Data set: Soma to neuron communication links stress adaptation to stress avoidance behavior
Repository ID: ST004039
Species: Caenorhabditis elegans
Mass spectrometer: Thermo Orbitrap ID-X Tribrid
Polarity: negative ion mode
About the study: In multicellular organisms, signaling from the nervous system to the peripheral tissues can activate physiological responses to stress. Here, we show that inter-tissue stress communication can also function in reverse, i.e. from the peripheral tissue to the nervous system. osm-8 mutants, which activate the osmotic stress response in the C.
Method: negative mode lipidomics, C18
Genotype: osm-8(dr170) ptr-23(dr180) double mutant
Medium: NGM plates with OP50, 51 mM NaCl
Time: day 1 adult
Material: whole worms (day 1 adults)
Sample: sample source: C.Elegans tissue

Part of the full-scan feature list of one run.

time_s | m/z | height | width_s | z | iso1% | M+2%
829 | 939.6646 | 1.5e5 | 9 | 1 | 62 | -
829 | 711.5202 | 6.9e4 | 11 | - | - | -
829 | 573.3277 | 6.2e4 | 46 | - | - | -
829 | 499.2545 | 5.9e4 | 206 | - | - | -
829 | 397.2591 | 5.7e4 | 233 | - | - | -
829 | 474.2862 | 5.3e4 | 49 | - | - | -
829 | 439.3788 | 4.9e4 | 17 | - | - | -
829 | 439.3425 | 4.8e4 | 26 | - | - | -
829 | 281.1757 | 4.7e4 | 41 | - | - | -
831 | 699.5198 | 2.8e5 | 14 | - | - | -
831 | 405.2126 | 1.4e5 | 480 | - | - | -
831 | 1467.0623 | 1.2e5 | 6 | - | - | -
831 | 385.2957 | 7.2e4 | 29 | - | - | -
831 | 367.2487 | 6.1e4 | 99 | - | - | -
831 | 575.3435 | 6.0e4 | 24 | - | - | -
831 | 420.2318 | 5.9e4 | 100 | - | - | -
831 | 409.2956 | 5.5e4 | 32 | - | - | -
831 | 485.3116 | 5.4e4 | 41 | - | - | -
831 | 425.2905 | 5.1e4 | 61 | - | - | -
831 | 409.3320 | 5.1e4 | 84 | - | - | -
831 | 589.2863 | 4.8e4 | 20 | - | - | -
831 | 402.2211 | 4.5e4 | 18 | - | - | -
832 | 798.5259 | 2.1e5 | 15 | 1 | 42 | -
832 | 629.4997 | 1.4e5 | 9 | - | - | -
832 | 1492.0739 | 1.0e5 | 6 | - | - | -
832 | 1434.0540 | 9.7e4 | 6 | 1 | 120 | -
832 | 501.2703 | 9.3e4 | 26 | - | - | -
832 | 507.2444 | 7.4e4 | 96 | - | - | -
832 | 589.3228 | 6.6e4 | 155 | - | - | -
832 | 295.1186 | 6.5e4 | 248 | - | - | -
832 | 253.1808 | 6.2e4 | 98 | - | - | -
832 | 471.3324 | 5.3e4 | 30 | - | - | -
832 | 471.2960 | 4.7e4 | 38 | - | - | -
832 | 399.3112 | 4.6e4 | 14 | - | - | -
834 | 431.2283 | 2.6e5 | 804 | 1 | 31 | -
834 | 545.4573 | 2.0e5 | 11 | 1 | 52 | -
834 | 427.3426 | 6.0e4 | 66 | - | - | -
834 | 483.3688 | 5.9e4 | 84 | - | - | -
834 | 527.2858 | 5.6e4 | 17 | - | - | -
834 | 270.2154 | 5.3e4 | 30 | - | - | -
834 | 439.3061 | 4.7e4 | 24 | - | - | -
834 | 446.2474 | 4.6e4 | 6 | - | - | -
834 | 415.3063 | 4.6e4 | 53 | - | - | -
836 | 1486.0854 | 3.3e5 | 8 | 1 | 88 | 43
836 | 1460.0699 | 3.1e5 | 9 | 1 | 79 | 40
836 | 323.1499 | 5.6e4 | 47 | - | - | -
836 | 577.3227 | 4.7e4 | 32 | - | - | -
836 | 455.3738 | 4.6e4 | 34 | - | - | -
837 | 774.5650 | 3.0e5 | 11 | 1 | 44 | -
837 | 824.5412 | 3.0e5 | 12 | 1 | 57 | -
837 | 798.5638 | 1.6e5 | 17 | 1 | 78 | -
837 | 1490.1162 | 1.2e5 | 9 | 1 | 77 | 43
837 | 395.3163 | 7.7e4 | 306 | - | - | -
837 | 429.2854 | 6.5e4 | 309 | - | - | -
837 | 591.3022 | 5.9e4 | 122 | - | - | -
837 | 416.0217 | 5.6e4 | 38 | - | - | -
837 | 499.3273 | 4.6e4 | 46 | - | - | -
837 | 281.1030 | 4.5e4 | 18 | - | - | -
839 | 700.5259 | 2.4e5 | 26 | 1 | 41 | -
839 | 803.6270 | 1.8e5 | 9 | 1 | 48 | -
839 | 421.2439 | 6.9e4 | 67 | - | - | -
839 | 376.1691 | 5.6e4 | 277 | - | - | -
839 | 416.2004 | 4.8e4 | 38 | - | - | -
839 | 805.5335 | 4.5e4 | 8 | - | - | -
840 | 302.1653 | 4.0e5 | 14 | 1 | 26 | -
840 | 728.4117 | 3.2e5 | 14 | 1 | 35 | -
840 | 790.4052 | 1.6e5 | 9 | 1 | 64 | -
840 | 914.6094 | 1.1e5 | 11 | 1 | 55 | -
840 | 345.2279 | 1.1e5 | 592 | - | - | -
840 | 387.2748 | 6.7e4 | 469 | - | - | -
840 | 403.1606 | 6.4e4 | 370 | - | - | -
840 | 391.2334 | 5.8e4 | 195 | - | - | -
840 | 280.2361 | 5.1e4 | 21 | - | - | -
840 | 331.2125 | 5.0e4 | 61 | - | - | -
840 | 543.2808 | 5.0e4 | 70 | - | - | -
840 | 828.5750 | 4.9e4 | 8 | - | - | -
840 | 476.2580 | 4.8e4 | 24 | - | - | -
842 | 301.1548 | 5.3e4 | 8 | - | - | -
842 | 437.2389 | 5.0e4 | 21 | - | - | -
842 | 321.1917 | 4.5e4 | 62 | - | - | -
843 | 812.5802 | 1.1e5 | 12 | 1 | 57 | -
843 | 802.5592 | 5.5e4 | 11 | - | - | -
845 | 598.5413 | 7.5e4 | 6 | - | - | -
845 | 559.3122 | 6.7e4 | 242 | - | - | -
845 | 304.1664 | 6.4e4 | 11 | - | - | -
845 | 416.2367 | 6.0e4 | 30 | - | - | -
845 | 267.1601 | 4.6e4 | 20 | - | - | -
845 | 314.1326 | 4.6e4 | 9 | - | - | -
846 | 926.6091 | 3.3e5 | 11 | 1 | 58 | 24
846 | 753.6244 | 1.2e5 | 11 | 1 | 49 | -
846 | 355.2850 | 1.1e5 | 603 | - | - | -
846 | 835.6539 | 1.1e5 | 9 | 1 | 56 | -
846 | 847.5805 | 9.3e4 | 9 | - | - | -
846 | 830.5910 | 9.1e4 | 11 | - | - | -
846 | 787.5960 | 6.4e4 | 6 | - | - | -
846 | 784.5850 | 6.3e4 | 17 | - | - | -
846 | 415.1605 | 5.0e4 | 75 | - | - | -
846 | 270.2518 | 4.5e4 | 12 | - | - | -
848 | 615.5201 | 1.8e5 | 8 | - | - | -
848 | 712.5279 | 5.9e4 | 12 | - | - | -
848 | 559.2757 | 4.6e4 | 20 | - | - | -
849 | 736.5280 | 2.4e5 | 11 | 1 | 42 | -
849 | 314.0099 | 6.7e4 | 120 | - | - | -
849 | 762.5436 | 5.3e4 | 14 | - | - | -
851 | 715.5278 | 1.7e5 | 9 | - | - | -
851 | 738.5447 | 1.0e5 | 9 | 1 | 56 | -
851 | 792.5541 | 7.3e4 | 6 | - | - | -
851 | 764.5591 | 6.8e4 | 6 | - | - | -
854 | 653.5721 | 2.2e5 | 8 | 1 | 41 | -
854 | 832.5469 | 2.0e5 | 8 | 1 | 52 | -
854 | 848.5410 | 1.5e5 | 8 | 1 | 67 | -
854 | 683.5827 | 7.0e4 | 8 | - | - | -
855 | 782.5567 | 3.4e5 | 15 | 1 | 47 | -
855 | 597.4918 | 1.1e5 | 9 | - | - | -
857 | 915.6408 | 1.9e5 | 11 | 1 | 54 | -
857 | 828.5754 | 8.6e4 | 14 | 1 | 65 | -
857 | 621.4730 | 6.8e4 | 8 | - | - | -
858 | 816.6198 | 2.8e5 | 9 | 1 | 53 | -
858 | 806.5908 | 1.2e5 | 9 | 1 | 43 | -
858 | 850.5565 | 5.5e4 | 9 | - | - | -
858 | 402.2211 | 4.8e4 | 12 | - | - | -
860 | 798.5259 | 1.2e5 | 8 | 1 | 43 | -
860 | 517.2287 | 5.0e4 | 67 | - | - | -
861 | 685.5621 | 3.4e5 | 8 | 1 | 35 | -
861 | 761.5931 | 1.5e5 | 8 | 1 | 62 | -
861 | 682.5619 | 8.4e4 | 6 | - | - | -
861 | 649.5045 | 7.7e4 | 29 | - | - | -
861 | 1025.7006 | 7.0e4 | 6 | - | - | -
863 | 774.5644 | 4.1e5 | 8 | 1 | 45 | -
863 | 894.6214 | 3.6e5 | 9 | 1 | 46 | -
863 | 661.5045 | 2.8e5 | 15 | 1 | 44 | -
863 | 675.5330 | 2.5e5 | 8 | 1 | 44 | -
863 | 940.6244 | 1.1e5 | 18 | 1 | 54 | -
863 | 914.6086 | 1.0e5 | 9 | - | - | -
863 | 795.6349 | 9.8e4 | 6 | - | - | -
863 | 563.2707 | 6.0e4 | 87 | - | - | -
863 | 551.2706 | 5.2e4 | 50 | - | - | -
863 | 478.2373 | 5.0e4 | 108 | - | - | -
864 | 764.5588 | 1.5e5 | 8 | - | - | -
864 | 862.5569 | 1.2e5 | 6 | - | - | -
864 | 682.5045 | 5.6e4 | 6 | - | - | -
866 | 896.6372 | 2.8e5 | 8 | 1 | 43 | -
866 | 702.4946 | 2.1e5 | 9 | 1 | 47 | -
866 | 493.4623 | 1.5e5 | 12 | 1 | 29 | -
866 | 365.2671 | 8.5e4 | 17 | - | - | -
868 | 313.0783 | 2.3e5 | 8 | - | - | -
868 | 686.5118 | 2.3e5 | 9 | - | - | -
868 | 642.5673 | 1.6e5 | 6 | - | - | -
868 | 685.5043 | 1.3e5 | 9 | - | - | -
868 | 675.4753 | 1.2e5 | 9 | 1 | 54 | -
868 | 761.5352 | 1.0e5 | 9 | - | - | -
868 | 309.1342 | 5.0e4 | 21 | - | - | -
868 | 258.1426 | 4.6e4 | 14 | - | - | -
869 | 280.2362 | 5.9e4 | 76 | - | - | -
869 | 383.3163 | 4.6e4 | 24 | - | - | -
871 | 824.5414 | 4.0e5 | 8 | 1 | 50 | -
871 | 738.5437 | 2.3e5 | 11 | 1 | 39 | -
871 | 754.5383 | 2.1e5 | 8 | 1 | 40 | -
871 | 798.5644 | 1.5e5 | 8 | 1 | 56 | -
871 | 485.2389 | 7.5e4 | 171 | - | - | -
871 | 794.5323 | 5.9e4 | 11 | - | - | -
871 | 254.2205 | 5.0e4 | 110 | - | - | -
871 | 353.3058 | 5.0e4 | 69 | - | - | -
871 | 469.2441 | 4.8e4 | 15 | - | - | -
872 | 727.5477 | 2.3e5 | 8 | - | - | -
872 | 1486.0852 | 2.0e5 | 6 | 1 | 73 | -
872 | 358.1949 | 8.0e4 | 52 | - | - | -
872 | 852.6105 | 7.3e4 | 8 | - | - | -
872 | 395.1919 | 6.5e4 | 136 | - | - | -
872 | 908.6370 | 5.6e4 | 6 | - | - | -
872 | 474.2424 | 4.7e4 | 43 | - | - | -
874 | 762.5430 | 2.4e5 | 9 | 1 | 63 | -
874 | 812.5795 | 1.6e5 | 8 | 1 | 48 | -
874 | 545.2601 | 8.2e4 | 73 | - | - | -
874 | 427.2698 | 7.8e4 | 135 | - | - | -
874 | 357.2643 | 5.9e4 | 244 | - | - | -
874 | 589.2865 | 5.0e4 | 40 | - | - | -
874 | 577.2864 | 4.7e4 | 81 | - | - | -
875 | 848.6457 | 2.5e5 | 8 | 1 | 47 | -
875 | 623.4889 | 2.4e5 | 8 | - | - | -
875 | 1474.0856 | 1.8e5 | 6 | 1 | 95 | -
875 | 842.6274 | 1.2e5 | 8 | - | - | -
875 | 531.2810 | 9.7e4 | 91 | - | - | -
875 | 545.3329 | 5.8e4 | 174 | - | - | -
875 | 267.1601 | 5.7e4 | 41 | - | - | -
875 | 507.2808 | 5.5e4 | 32 | - | - | -
875 | 427.3426 | 5.4e4 | 33 | - | - | -
877 | 357.1915 | 2.7e5 | 743 | - | - | -
877 | 1463.0890 | 2.1e5 | 6 | 1 | 51 | -
877 | 429.2127 | 1.5e5 | 282 | - | - | -
877 | 868.5673 | 1.1e5 | 8 | - | - | -
877 | 487.2182 | 9.0e4 | 43 | - | - | -
877 | 947.6671 | 8.2e4 | 8 | - | - | -
877 | 425.2907 | 6.4e4 | 24 | - | - | -
877 | 437.2389 | 5.8e4 | 12 | - | - | -
877 | 393.2126 | 5.8e4 | 87 | - | - | -
877 | 455.3011 | 5.1e4 | 61 | - | - | -
877 | 327.1083 | 5.0e4 | 56 | - | - | -
877 | 416.0216 | 5.0e4 | 20 | - | - | -
877 | 551.3072 | 4.7e4 | 11 | - | - | -
877 | 483.3324 | 4.5e4 | 23 | - | - | -
878 | 820.6066 | 3.8e5 | 9 | 1 | 65 | -
878 | 772.5854 | 2.0e5 | 9 | 1 | 56 | -
878 | 884.6371 | 1.7e5 | 8 | 1 | 47 | -
878 | 503.2495 | 1.2e5 | 385 | - | - | -
878 | 795.6346 | 1.1e5 | 8 | - | - | -
878 | 776.5592 | 8.5e4 | 6 | - | - | -
878 | 383.2072 | 6.8e4 | 120 | - | - | -
878 | 325.3112 | 6.0e4 | 47 | - | - | -
878 | 563.3072 | 5.3e4 | 46 | - | - | -
878 | 577.3227 | 5.1e4 | 15 | - | - | -
880 | 833.6375 | 1.5e5 | 9 | - | - | -
880 | 830.6273 | 1.1e5 | 8 | 1 | 67 | -
880 | 816.5751 | 6.7e4 | 9 | - | - | -
880 | 589.3229 | 5.4e4 | 65 | - | - | -
880 | 559.3486 | 5.3e4 | 43 | - | - | -
880 | 321.1918 | 5.2e4 | 46 | - | - | -
880 | 289.9982 | 5.2e4 | 76 | - | - | -
880 | 274.1012 | 4.8e4 | 195 | - | - | -
880 | 499.3275 | 4.7e4 | 15 | - | - | -
881 | 323.1500 | 6.1e4 | 35 | - | - | -
881 | 448.2268 | 5.6e4 | 47 | - | - | -
883 | 784.5825 | 9.3e4 | 9 | 1 | 74 | -
883 | 463.3766 | 8.1e4 | 6 | - | - | -
883 | 499.2545 | 6.0e4 | 27 | - | - | -
883 | 402.2212 | 5.3e4 | 30 | - | - | -
884 | 780.5542 | 2.6e5 | 8 | 1 | 47 | -
884 | 844.6063 | 1.8e5 | 12 | 1 | 56 | -
884 | 637.5048 | 1.5e5 | 15 | - | - | -
884 | 731.5697 | 1.2e5 | 9 | - | - | -
884 | 298.2467 | 1.0e5 | 643 | - | - | -
884 | 537.3463 | 5.6e4 | 126 | - | - | -
884 | 561.3279 | 5.5e4 | 58 | - | - | -
886 | 861.5968 | 1.1e5 | 14 | 1 | 52 | -
886 | 914.6091 | 5.4e4 | 12 | - | - | -
886 | 257.2121 | 4.5e4 | 21 | - | - | -
886 | 467.3375 | 4.4e4 | 27 | - | - | -
887 | 940.6248 | 4.2e5 | 14 | 1 | 69 | 18
887 | 667.5517 | 9.8e4 | 6 | - | - | -
887 | 920.6373 | 5.7e4 | 11 | - | - | -
887 | 835.5817 | 5.1e4 | 9 | - | - | -
889 | 740.5600 | 1.7e5 | 11 | 1 | 57 | -
889 | 432.9533 | 6.1e4 | 24 | - | - | -
889 | 463.3278 | 4.9e4 | 46 | - | - | -
889 | 834.5785 | 4.6e4 | 8 | - | - | -
889 | 439.3064 | 4.6e4 | 9 | - | - | -
890 | 288.9940 | 1.7e5 | 241 | - | - | -
890 | 896.6374 | 6.3e4 | 8 | - | - | -
892 | 572.4320 | 2.8e5 | 8 | 1 | 39 | -
892 | 682.5990 | 1.9e5 | 6 | - | - | -
892 | 800.5802 | 9.8e4 | 12 | 1 | 55 | -
892 | 828.6119 | 9.8e4 | 8 | - | - | -
892 | 638.5081 | 7.0e4 | 14 | - | - | -
892 | 300.1533 | 6.3e4 | 126 | - | - | -
892 | 337.2362 | 6.2e4 | 24 | - | - | -
892 | 447.1868 | 6.2e4 | 329 | - | - | -
892 | 476.2579 | 5.3e4 | 40 | - | - | -
893 | 704.5232 | 2.4e5 | 9 | 1 | 51 | -
893 | 953.6795 | 1.0e5 | 8 | 1 | 51 | -
893 | 796.5466 | 9.7e4 | 8 | - | - | -
893 | 258.1063 | 5.6e4 | 36 | - | - | -
893 | 471.2961 | 5.3e4 | 56 | - | - | -
893 | 871.6257 | 4.6e4 | 14 | - | - | -
895 | 674.5127 | 2.2e5 | 8 | - | - | -
895 | 854.6275 | 6.7e4 | 8 | - | - | -
895 | 416.2369 | 5.1e4 | 47 | - | - | -
895 | 786.5647 | 4.6e4 | 8 | - | - | -
895 | 258.1427 | 4.6e4 | 33 | - | - | -
895 | 549.2552 | 4.5e4 | 6 | - | - | -
896 | 812.5798 | 1.9e5 | 9 | 1 | 52 | -
896 | 874.5568 | 1.1e5 | 6 | - | - | -
898 | 776.5801 | 4.2e5 | 9 | 1 | 57 | -
898 | 812.5419 | 2.7e5 | 11 | 1 | 44 | -
898 | 847.6532 | 2.3e5 | 8 | 1 | 58 | 40
898 | 640.5522 | 1.1e5 | 11 | - | - | -
898 | 870.5832 | 1.1e5 | 6 | - | - | -
898 | 945.6326 | 8.4e4 | 6 | - | - | -
898 | 455.2647 | 6.1e4 | 68 | - | - | -
898 | 261.1707 | 5.1e4 | 15 | - | - | -
899 | 816.5752 | 2.3e5 | 9 | 1 | 39 | -
899 | 808.5468 | 2.3e5 | 8 | 1 | 44 | -
899 | 820.6060 | 2.0e5 | 9 | 1 | 48 | -
899 | 598.5165 | 1.3e5 | 8 | - | - | -
899 | 281.1394 | 8.6e4 | 384 | - | - | -
899 | 695.5035 | 7.6e4 | 6 | - | - | -
899 | 389.1450 | 5.1e4 | 36 | - | - | -
899 | 401.2907 | 4.9e4 | 24 | - | - | -
899 | 429.2855 | 4.6e4 | 27 | - | - | -
901 | 738.5438 | 4.1e5 | 20 | 1 | 46 | -
901 | 573.2916 | 4.9e4 | 52 | - | - | -
903 | 672.5782 | 3.2e5 | 8 | 1 | 42 | -
903 | 850.5571 | 2.4e5 | 8 | 1 | 49 | -
903 | 612.5570 | 1.7e5 | 8 | 1 | 45 | -
903 | 611.4888 | 8.7e4 | 15 | - | - | -
904 | 784.5855 | 3.8e5 | 9 | 1 | 57 | -
904 | 804.5310 | 1.3e5 | 6 | - | - | -
904 | 295.1550 | 5.0e4 | 33 | - | - | -
904 | 376.1692 | 4.9e4 | 41 | - | - | -
906 | 713.5933 | 2.5e5 | 8 | 1 | 58 | -
906 | 748.3858 | 1.6e5 | 6 | - | - | -
906 | 899.6462 | 1.1e5 | 11 | 1 | 58 | -
906 | 497.4362 | 9.3e4 | 6 | - | - | -
906 | 954.6402 | 8.0e4 | 6 | - | - | -
907 | 776.5591 | 1.4e5 | 6 | - | - | -
907 | 782.5308 | 8.6e4 | 8 | - | - | -
907 | 966.6398 | 7.7e4 | 8 | - | - | -
907 | 745.5381 | 6.4e4 | 6 | - | - | -
909 | 843.6921 | 2.9e5 | 6 | 1 | 49 | -
909 | 851.6755 | 1.6e5 | 9 | - | - | -
909 | 281.1030 | 4.9e4 | 30 | - | - | -
909 | 309.2798 | 4.5e4 | 49 | - | - | -
910 | 832.5468 | 4.3e5 | 6 | 1 | 48 | -
910 | 896.6376 | 1.0e5 | 9 | 1 | 46 | -
910 | 387.2385 | 8.3e4 | 108 | - | - | -
910 | 774.5652 | 7.1e4 | 6 | - | - | -
910 | 509.2602 | 5.0e4 | 68 | - | - | -
910 | 485.3118 | 4.5e4 | 18 | - | - | -
912 | 822.5623 | 1.3e5 | 8 | - | - | -
913 | 681.5670 | 4.0e5 | 8 | 1 | 59 | -
913 | 637.5046 | 3.6e5 | 15 | 1 | 41 | -
913 | 780.5539 | 2.7e5 | 8 | 1 | 58 | -
913 | 691.5645 | 2.3e5 | 8 | 1 | 42 | -
913 | 815.5704 | 1.6e5 | 6 | - | - | -
913 | 801.6452 | 9.8e4 | 6 | - | - | -
913 | 769.5806 | 7.5e4 | 6 | - | - | -
913 | 311.1135 | 7.0e4 | 411 | - | - | -
913 | 334.1588 | 7.0e4 | 180 | - | - | -
913 | 385.2957 | 6.8e4 | 44 | - | - | -
913 | 473.2025 | 5.6e4 | 122 | - | - | -
913 | 257.2121 | 5.6e4 | 11 | - | - | -
913 | 358.1951 | 5.5e4 | 6 | - | - | -
913 | 346.1585 | 5.4e4 | 190 | - | - | -
913 | 513.3068 | 4.9e4 | 27 | - | - | -
915 | 677.5291 | 1.1e5 | 18 | - | - | -
915 | 802.5925 | 9.3e4 | 18 | - | - | -
915 | 879.6803 | 9.1e4 | 6 | - | - | -
915 | 519.3172 | 8.4e4 | 50 | - | - | -
915 | 515.3222 | 6.7e4 | 557 | - | - | -
915 | 389.2905 | 6.5e4 | 174 | - | - | -
915 | 521.2602 | 6.0e4 | 199 | - | - | -
915 | 499.3639 | 5.5e4 | 12 | - | - | -
915 | 437.2390 | 5.2e4 | 21 | - | - | -
915 | 373.2593 | 4.8e4 | 15 | - | - | -
915 | 331.2126 | 4.6e4 | 11 | - | - | -
916 | 929.6562 | 3.8e5 | 12 | - | - | -
916 | 814.5959 | 2.9e5 | 8 | 1 | 43 | -
916 | 764.5591 | 2.8e5 | 11 | 1 | 48 | -
916 | 704.5099 | 1.1e5 | 9 | - | - | -
916 | 455.3740 | 6.2e4 | 21 | - | - | -
916 | 559.2757 | 6.0e4 | 67 | - | - | -
916 | 357.2645 | 6.0e4 | 35 | - | - | -
916 | 1492.1861 | 5.7e4 | 9 | - | - | -
916 | 543.2810 | 5.6e4 | 8 | - | - | -
916 | 605.3179 | 5.0e4 | 32 | - | - | -
916 | 453.3582 | 4.8e4 | 26 | - | - | -
916 | 909.6688 | 4.6e4 | 6 | - | - | -
918 | 613.4867 | 4.2e5 | 6 | - | - | -
918 | 838.5570 | 2.1e5 | 15 | 1 | 65 | -
918 | 850.6294 | 9.3e4 | 12 | - | - | -
918 | 806.5913 | 9.2e4 | 8 | - | - | -
918 | 545.2965 | 7.0e4 | 44 | - | - | -
918 | 587.3072 | 4.9e4 | 24 | - | - | -
918 | 367.1760 | 4.6e4 | 17 | - | - | -
918 | 453.2338 | 4.5e4 | 29 | - | - | -
918 | 288.2925 | 4.4e4 | 8 | - | - | -
919 | 820.6064 | 2.9e5 | 9 | 1 | 43 | -
919 | 833.6106 | 1.3e5 | 9 | - | - | -
919 | 359.1345 | 8.2e4 | 209 | - | - | -
921 | 930.6599 | 2.1e5 | 12 | 1 | 36 | -
921 | 812.5419 | 1.6e5 | 8 | - | - | -
921 | 908.6368 | 1.5e5 | 8 | - | - | -
921 | 353.1966 | 9.7e4 | 52 | - | - | -
921 | 573.3280 | 6.3e4 | 33 | - | - | -
921 | 535.3123 | 6.2e4 | 55 | - | - | -
921 | 563.2709 | 5.6e4 | 52 | - | - | -
921 | 321.1918 | 5.5e4 | 8 | - | - | -
921 | 427.3426 | 4.9e4 | 17 | - | - | -
921 | 399.3114 | 4.6e4 | 29 | - | - | -
921 | 462.2424 | 4.5e4 | 27 | - | - | -
922 | 887.6818 | 3.3e5 | 8 | 1 | 56 | -
922 | 859.6503 | 2.6e5 | 6 | 1 | 42 | -
922 | 928.6254 | 1.4e5 | 9 | 1 | 46 | -
922 | 295.1187 | 6.0e4 | 108 | - | - | -
922 | 397.2592 | 5.8e4 | 85 | - | - | -
922 | 405.2490 | 5.6e4 | 99 | - | - | -
922 | 383.3164 | 5.5e4 | 37 | - | - | -
922 | 899.6961 | 5.2e4 | 12 | - | - | -
924 | 523.5093 | 3.9e5 | 8 | 1 | 37 | -
924 | 713.5358 | 2.8e5 | 11 | - | - | -
924 | 806.5464 | 1.1e5 | 8 | - | - | -
924 | 451.2183 | 8.4e4 | 53 | - | - | -
924 | 818.6464 | 7.3e4 | 6 | - | - | -
924 | 469.2440 | 4.5e4 | 15 | - | - | -
925 | 715.5754 | 3.5e5 | 8 | 1 | 49 | -
925 | 624.5569 | 2.3e5 | 6 | - | - | -
925 | 772.5850 | 7.8e4 | 8 | - | - | -
925 | 349.1865 | 6.2e4 | 125 | - | - | -
925 | 466.3099 | 4.4e4 | 20 | - | - | -
927 | 491.2495 | 1.5e5 | 209 | - | - | -
927 | 703.4728 | 1.2e5 | 6 | - | - | -
